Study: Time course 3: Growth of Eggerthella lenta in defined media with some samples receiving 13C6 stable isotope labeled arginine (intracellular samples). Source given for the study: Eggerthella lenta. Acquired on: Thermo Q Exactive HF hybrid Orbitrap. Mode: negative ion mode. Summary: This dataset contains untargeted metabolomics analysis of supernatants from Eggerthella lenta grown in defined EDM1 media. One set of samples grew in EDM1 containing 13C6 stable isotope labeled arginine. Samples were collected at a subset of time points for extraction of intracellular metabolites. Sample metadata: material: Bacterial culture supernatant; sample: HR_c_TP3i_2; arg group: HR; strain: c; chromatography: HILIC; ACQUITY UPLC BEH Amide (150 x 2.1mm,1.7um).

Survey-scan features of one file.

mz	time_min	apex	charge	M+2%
335.8914	1.91	2.5e4	-	-
190.9183	1.91	2.2e4	-	-
84.0091	1.91	1.9e4	-	-
407.0585	1.91	1.6e4	-	-
390.0682	1.94	5.6e4	1	31
267.8481	1.94	4.9e4	-	-
315.8335	1.94	3.8e4	-	-
221.8425	1.94	3.5e4	-	-
325.8623	1.94	2.5e4	-	-
215.0926	1.94	2.2e4	-	-
312.1256	1.94	1.8e4	-	-
391.8717	1.94	1.6e4	-	-
187.0613	1.94	1.5e4	-	-
397.0299	1.94	1.4e4	-	-
290.1433	1.94	1.3e4	-	-
217.1082	1.95	4.0e4	-	-
185.0280	1.95	3.8e4	-	-
275.8799	1.95	3.7e4	-	-
91.0000	1.95	1.9e4	-	-
327.8594	1.95	1.4e4	-	-
177.9031	1.95	1.3e4	-	-
112.9716	1.97	2.2e4	-	-
141.8680	1.99	9.6e4	-	-
103.9202	1.99	5.3e4	-	-
259.8163	1.99	4.4e4	-	-
195.9536	1.99	2.3e4	-	-
231.9943	1.99	2.2e4	-	-
131.0350	1.99	2.0e4	-	-
366.8575	2.00	8.3e4	1	-
353.8492	2.00	3.2e4	-	-
356.8292	2.00	1.9e4	-	-
201.0768	2.01	3.4e4	-	-
186.8977	2.02	1.1e5	-	-
190.9749	2.02	2.6e4	-	-
292.8703	2.02	2.0e4	-	-
230.1220	2.04	9.4e4	-	-
282.8411	2.04	8.4e4	-	-
284.8382	2.04	5.7e4	-	-
213.8835	2.04	5.3e4	-	-
243.8267	2.04	5.1e4	-	-
214.8201	2.04	4.5e4	-	-
214.9357	2.04	4.1e4	-	-
214.8918	2.04	2.8e4	-	-
212.0166	2.04	2.4e4	-	-
102.9333	2.04	2.2e4	-	-
135.9182	2.04	1.3e4	-	-
209.9189	2.05	6.1e4	-	-
224.8271	2.05	5.6e4	-	-
62.9853	2.05	3.8e4	-	-
205.9233	2.05	3.7e4	-	-
242.9620	2.05	2.8e4	-	-
382.8395	2.05	2.7e4	-	-
263.9195	2.05	2.5e4	-	-
234.8560	2.05	2.5e4	-	-
424.0485	2.05	2.2e4	-	-
313.1196	2.05	2.0e4	-	-
61.4751	2.05	1.7e4	-	-
223.9120	2.05	1.6e4	-	-
374.8376	2.05	1.5e4	-	-
61.9862	2.06	5.9e4	-	-
294.8965	2.06	4.1e4	-	-
315.9305	2.06	3.5e4	-	-
184.9148	2.06	2.4e4	-	-
224.9025	2.06	1.7e4	-	-
136.8921	2.06	1.5e4	-	-
163.9288	2.07	1.7e5	-	-
249.8488	2.07	1.0e5	-	-
252.9163	2.07	9.2e4	-	-
259.8774	2.07	6.5e4	-	-
182.9194	2.07	5.7e4	-	-
214.9394	2.07	5.6e4	-	-
134.8947	2.07	5.1e4	-	-
231.9429	2.07	4.1e4	-	-
245.9672	2.07	3.4e4	-	-
61.9910	2.07	3.2e4	-	-
278.8647	2.07	2.7e4	-	-
333.8996	2.07	2.4e4	-	-
159.0857	2.07	2.4e4	-	-
220.9269	2.07	2.3e4	-	-
101.9249	2.07	2.1e4	-	-
211.9214	2.07	1.9e4	-	-
185.8957	2.07	1.3e4	-	-
62.9925	2.07	1.3e4	-	-
149.9128	2.08	1.9e5	-	-
60.4761	2.08	1.9e5	-	-
161.9137	2.08	1.3e5	-	-
165.0405	2.08	1.1e5	-	-
276.8679	2.08	9.7e4	-	-
63.9926	2.08	7.5e4	-	-
180.9191	2.08	7.2e4	-	-
251.8460	2.08	6.8e4	-	-
119.0350	2.08	6.1e4	-	-
222.8301	2.08	5.9e4	-	-
101.0244	2.08	5.8e4	-	-
286.8969	2.08	5.8e4	-	-
60.9762	2.08	5.4e4	-	-
91.0193	2.08	5.1e4	-	-
247.8991	2.08	5.0e4	-	-
163.9136	2.08	4.6e4	-	-
316.9095	2.08	4.4e4	-	-
212.0797	2.08	3.5e4	-	-
87.9254	2.08	3.3e4	-	-
211.9147	2.08	2.9e4	-	-
98.9392	2.08	2.8e4	-	-
237.8863	2.08	2.7e4	-	-
89.9257	2.08	2.7e4	-	-
61.4741	2.08	2.6e4	-	-
88.0405	2.08	2.5e4	-	-
119.9237	2.08	2.4e4	-	-
426.0489	2.08	2.4e4	-	-
216.9362	2.08	1.9e4	-	-
355.8211	2.08	1.8e4	-	-
261.8748	2.08	1.8e4	-	-
199.9019	2.08	1.8e4	-	-
165.9090	2.08	1.7e4	-	-
358.8266	2.08	1.6e4	-	-
60.7251	2.08	1.5e4	-	-
336.8793	2.09	1.7e5	1	-
309.8602	2.09	1.7e5	-	-
193.9107	2.09	1.3e5	-	-
265.9121	2.09	7.1e4	-	-
162.9400	2.09	7.0e4	-	-
60.9752	2.09	7.0e4	-	-
311.8572	2.09	5.9e4	-	-
204.9321	2.09	5.6e4	-	-
273.8838	2.09	5.6e4	-	-
303.8868	2.09	4.8e4	-	-
178.9159	2.09	2.8e4	-	-
246.9275	2.09	2.7e4	-	-
288.9122	2.09	2.6e4	-	-
206.9218	2.09	2.5e4	-	-
250.9201	2.09	2.4e4	-	-
188.9041	2.09	2.0e4	-	-
498.7846	2.09	1.5e4	-	-
162.9138	2.09	1.4e4	-	-
226.9092	2.11	1.9e5	-	-
170.8841	2.11	1.4e5	-	-
383.8477	2.11	8.5e4	-	-
249.9218	2.11	7.9e4	-	-
269.9068	2.11	7.5e4	-	-
232.8590	2.11	5.8e4	-	-
90.9878	2.11	5.7e4	-	-
129.9758	2.11	5.0e4	-	-
324.8464	2.11	4.8e4	-	-
319.8890	2.11	4.6e4	-	-
385.8480	2.11	4.4e4	-	-
166.8917	2.11	3.9e4	-	-
188.8947	2.11	3.6e4	-	-
194.9059	2.11	3.5e4	-	-
368.8577	2.11	3.4e4	-	-
246.8643	2.11	3.3e4	-	-
245.8245	2.11	3.2e4	-	-
372.8397	2.11	3.1e4	-	-
379.8655	2.11	3.1e4	-	-
183.8982	2.11	3.0e4	-	-
102.9334	2.11	3.0e4	-	-
365.8494	2.11	2.8e4	-	-
250.8920	2.11	2.7e4	-	-
226.8243	2.11	2.5e4	-	-
389.8296	2.11	2.0e4	-	-
216.8191	2.11	1.8e4	-	-
180.0338	2.11	1.8e4	-	-
229.9008	2.11	1.7e4	-	-
370.8522	2.11	1.4e4	-	-
292.8964	2.12	1.7e5	-	-
122.8941	2.12	1.2e5	-	-
228.9045	2.12	7.4e4	-	-
341.8361	2.12	6.5e4	-	-
243.9722	2.12	5.5e4	-	-
370.8392	2.12	4.6e4	-	-
124.8911	2.12	3.8e4	-	-
222.9135	2.12	3.5e4	-	-
221.8745	2.12	3.2e4	-	-
186.9057	2.12	3.0e4	-	-
236.9297	2.12	2.7e4	-	-
355.8504	2.12	2.7e4	-	-
165.9292	2.12	2.1e4	-	-
124.9840	2.12	2.0e4	-	-
191.0005	2.12	2.0e4	-	-
223.8723	2.12	1.8e4	-	-
356.8290	2.12	1.6e4	-	-
290.9009	2.12	1.5e4	-	-
104.9281	2.13	2.6e4	-	-
343.8370	2.13	2.1e4	-	-
219.9301	2.13	1.7e4	-	-
118.9262	2.13	1.7e4	-	-
201.9061	2.13	1.4e4	-	-
218.8763	2.14	3.2e4	-	-
212.1327	2.14	2.4e4	-	-
302.8990	2.14	1.6e4	-	-
140.9860	2.15	6.8e4	-	-
165.0225	2.15	3.6e4	-	-
113.0079	2.15	3.0e4	-	-
146.9717	2.15	2.3e4	-	-
189.0882	2.15	1.3e4	-	-
105.9894	2.16	1.9e5	-	-
267.8745	2.17	1.8e4	-	-
216.1064	2.17	1.7e4	-	-
190.9175	2.19	1.6e4	-	-
102.9335	2.20	1.5e4	-	-
326.0368	2.21	2.2e4	-	-
171.9469	2.21	1.7e4	-	-
340.8548	2.21	1.4e4	-	-
197.8899	2.22	1.1e5	-	-
191.8552	2.22	1.0e5	-	-
153.9000	2.22	3.3e4	-	-
188.9493	2.22	2.6e4	-	-
348.8594	2.22	2.4e4	-	-
147.0299	2.22	2.2e4	-	-
157.0506	2.22	1.4e4	-	-
61.9968	2.24	4.4e4	-	-
90.9870	2.24	4.3e4	-	-
231.9934	2.24	1.7e4	-	-
185.8658	2.25	6.4e4	-	-
199.8868	2.25	3.5e4	-	-
188.8877	2.25	1.4e4	-	-
354.0316	2.25	1.3e4	-	-
90.9880	2.26	5.1e4	-	-
343.0219	2.26	2.9e4	-	-
91.0073	2.26	2.3e4	-	-
145.8622	2.26	1.4e4	-	-
231.8658	2.28	1.9e4	-	-
339.8385	2.29	4.8e4	-	-
138.8601	2.29	2.3e4	-	-
112.9639	2.30	3.1e4	-	-
100.9461	2.30	1.9e4	-	-
300.9198	2.30	1.5e4	-	-
92.9200	2.30	1.5e4	-	-
173.0820	2.30	1.3e4	-	-
123.9019	2.31	2.0e4	-	-
136.9098	2.32	4.4e4	-	-
91.0003	2.32	1.9e4	-	-
349.8674	2.33	7.0e4	-	-
297.9535	2.33	5.6e4	-	-
91.0200	2.33	5.1e4	-	-
113.0079	2.33	3.5e4	-	-
203.0927	2.33	2.4e4	-	-
112.9809	2.33	1.8e4	-	-
138.9069	2.33	1.7e4	-	-
277.8768	2.33	1.6e4	-	-
210.9162	2.33	1.3e4	-	-
169.0177	2.35	1.2e5	-	-
256.9503	2.35	6.4e4	-	-
208.9185	2.35	2.8e4	-	-
82.9542	2.35	2.3e4	-	-
174.0157	2.35	2.1e4	-	-
452.8633	2.35	1.8e4	-	-
179.0075	2.35	1.7e4	-	-
334.8637	2.35	1.5e4	-	-
112.0171	2.36	7.5e4	-	-
61.9790	2.36	5.9e4	-	-
258.9509	2.36	4.7e4	-	-
129.9363	2.36	3.6e4	-	-
260.9462	2.36	2.3e4	-	-
212.9454	2.37	1.9e4	-	-
298.9429	2.37	1.8e4	-	-
255.8223	2.40	1.6e5	-	-
180.8997	2.40	9.5e4	-	-
61.9975	2.40	5.6e4	-	-
146.9718	2.40	2.4e4	-	-
350.8683	2.40	1.9e4	-	-
150.9163	2.40	1.4e4	-	-
118.9268	2.40	1.4e4	-	-
326.9036	2.40	1.3e4	-	-
183.0333	2.41	1.7e4	-	-
299.8663	2.41	1.4e4	-	-
360.8813	2.42	1.5e4	-	-
223.9084	2.42	1.3e4	-	-
129.0557	2.43	1.9e5	1	-
188.0751	2.43	2.3e4	-	-
340.8364	2.43	2.2e4	-	-
290.8539	2.43	1.9e4	-	-
102.9334	2.43	1.5e4	-	-
215.0049	2.43	1.5e4	-	-
206.0823	2.43	1.3e4	-	-
140.9861	2.45	5.3e4	-	-
219.8455	2.45	4.8e4	-	-
128.0176	2.45	3.7e4	-	-
317.8304	2.45	3.6e4	-	-
202.0908	2.45	3.1e4	-	-
147.0663	2.45	2.6e4	-	-
187.0613	2.45	2.4e4	-	-
126.8810	2.45	2.3e4	-	-
190.8587	2.45	1.8e4	-	-
118.0298	2.45	1.4e4	-	-
112.9904	2.45	1.4e4	-	-
229.8743	2.46	2.4e4	-	-
263.8897	2.46	2.3e4	-	-
376.8127	2.46	1.6e4	-	-
186.1137	2.46	1.5e4	-	-
143.8651	2.47	6.4e4	-	-
386.8415	2.47	5.9e4	-	-
126.9359	2.47	4.1e4	-	-
128.9330	2.47	3.2e4	-	-
249.9219	2.47	2.6e4	-	-
146.9057	2.47	2.4e4	-	-
231.8659	2.47	2.2e4	-	-
364.8736	2.47	1.6e4	-	-
214.8212	2.47	1.6e4	-	-
231.9182	2.47	1.6e4	-	-
297.8693	2.47	1.5e4	-	-
221.8747	2.47	1.3e4	-	-
258.8191	2.47	1.3e4	-	-
190.9387	2.48	1.4e4	-	-
91.0075	2.49	2.4e4	-	-
214.9367	2.51	1.7e4	-	-
261.8926	2.52	3.0e4	-	-
182.8965	2.52	2.9e4	-	-
275.9061	2.52	2.9e4	-	-
253.0930	2.53	6.0e4	-	-
315.8335	2.53	5.2e4	1	-
259.8163	2.53	4.8e4	-	-
136.9098	2.53	4.3e4	-	-
221.8425	2.53	3.8e4	-	-
172.8679	2.53	2.6e4	-	-
182.9194	2.53	2.2e4	-	-
231.9958	2.53	2.1e4	-	-
170.8709	2.54	3.4e4	-	-
91.0003	2.54	1.8e4	-	-
190.9183	2.54	1.5e4	-	-
300.9199	2.54	1.4e4	-	-
190.9749	2.56	2.3e4	-	-
212.1296	2.56	1.9e4	-	-
91.0063	2.57	5.1e4	-	-
61.9970	2.57	4.2e4	-	-
321.2107	2.57	1.4e4	-	-
134.0139	2.58	1.9e4	-	-
149.0277	2.58	1.8e4	-	-
287.0887	2.58	1.7e4	-	-
288.0921	2.58	1.5e4	-	-
112.9809	2.58	1.5e4	-	-
417.8548	2.58	1.3e4	-	-
135.0106	2.59	1.3e5	-	-
146.9725	2.59	1.8e4	-	-
133.0120	2.61	5.5e4	-	-
102.9491	2.62	1.8e5	-	-
103.0401	2.63	4.4e4	-	-
132.0153	2.63	3.7e4	-	-
408.8236	2.63	1.7e4	-	-
134.0142	2.65	4.8e4	-	-
61.9797	2.66	4.4e4	-	-
140.9861	2.66	4.3e4	-	-
112.9645	2.66	3.4e4	-	-
87.0452	2.66	1.9e4	-	-
104.0209	2.67	6.5e4	-	-
230.9599	2.67	2.2e4	-	-
98.9491	2.69	5.9e4	-	-
115.0149	2.69	5.4e4	-	-
96.9601	2.69	4.9e4	-	-
113.0084	2.69	4.3e4	-	-
285.9087	2.69	4.2e4	-	-
231.9978	2.69	2.5e4	-	-
115.0037	2.69	1.3e4	-	-
133.0121	2.70	1.2e5	-	-
140.9861	2.70	5.4e4	-	-
188.8616	2.70	2.9e4	-	-
221.9029	2.70	2.8e4	-	-
201.9832	2.70	2.2e4	-	-
173.9626	2.70	2.1e4	-	-
351.8678	2.70	1.8e4	-	-
112.9810	2.70	1.6e4	-	-
214.8233	2.70	1.3e4	-	-
162.8391	2.71	1.9e5	-	-
191.0733	2.71	1.7e5	-	-
141.8680	2.71	9.7e4	-	-
145.0314	2.71	9.1e4	-	-
164.8361	2.71	6.0e4	-	-
225.8974	2.71	4.6e4	-	-
190.0769	2.71	4.6e4	-	-
112.9632	2.71	4.0e4	-	-
151.0224	2.71	3.0e4	-	-
117.0001	2.71	2.8e4	-	-
270.9428	2.71	1.4e4	-	-
189.0383	2.72	3.1e4	-	-
161.0434	2.72	2.4e4	-	-
215.9049	2.72	2.3e4	-	-
144.0350	2.72	2.2e4	-	-
205.0504	2.72	2.1e4	-	-
160.0471	2.72	1.6e4	-	-
260.9164	2.72	1.5e4	-	-
204.0542	2.72	1.4e4	-	-
168.9895	2.72	1.3e4	-	-
233.0455	2.73	2.0e4	-	-
231.8706	2.73	1.6e4	-	-
102.9335	2.73	1.4e4	-	-
232.0490	2.73	1.3e4	-	-
112.9647	2.74	2.8e4	-	-
190.8825	2.74	1.8e4	-	-
212.0212	2.74	1.5e4	-	-
146.9074	2.74	1.5e4	-	-
108.9356	2.77	1.8e4	-	-
60.0138	2.77	1.4e4	-	-
132.0157	2.79	1.4e5	-	-
134.0142	2.79	9.3e4	-	-
88.0089	2.79	8.0e4	-	-
159.0085	2.79	6.0e4	-	-
151.0227	2.79	5.7e4	-	-
138.9876	2.79	5.2e4	-	-
178.0182	2.79	4.1e4	-	-
107.0129	2.79	3.5e4	-	-
